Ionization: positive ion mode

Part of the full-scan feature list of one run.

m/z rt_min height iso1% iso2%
156.978 4.20 1.0e1 - -
149.940 4.20 6.8e0 - -
268.919 4.20 6.1e0 - -
181.935 4.22 8.1e0 - -
391.297 4.22 7.1e0 - -
171.157 4.22 6.1e0 - -
128.042 4.22 6.1e0 - -
158.013 4.23 1.3e1 - -
119.967 4.25 1.7e1 - -
159.977 4.25 1.4e1 - -
112.963 4.27 1.8e1 - -
186.003 4.27 1.2e1 - -
110.982 4.27 1.2e1 - -
158.018 4.27 9.1e0 - -
121.964 4.27 3.0e0 - -
475.240 4.28 1.6e1 - -
126.975 4.28 1.1e1 - -
298.105 4.28 6.1e0 - -
100.965 4.32 1.7e1 - -
108.970 4.32 1.6e1 - -
155.978 4.32 1.0e1 - -
129.061 4.34 1.6e1 - -
116.977 4.34 1.3e1 - -
114.961 4.37 1.2e1 - -
109.976 4.39 1.3e1 - -
181.932 4.39 1.1e1 - -
301.866 4.39 1.0e1 - -
295.901 4.39 8.3e0 - -
153.967 4.40 1.2e1 - -
211.441 4.40 8.5e0 - -
221.097 4.40 5.7e0 - -
108.967 4.42 1.7e1 - -
124.966 4.42 1.1e1 - -
118.968 4.44 1.3e1 - -
103.971 4.44 8.3e0 - -
111.977 4.45 5.1e0 - -
263.927 4.45 4.1e0 - -
236.956 4.49 1.1e1 - -
100.112 4.49 4.1e0 - -
272.888 4.49 4.1e0 - -
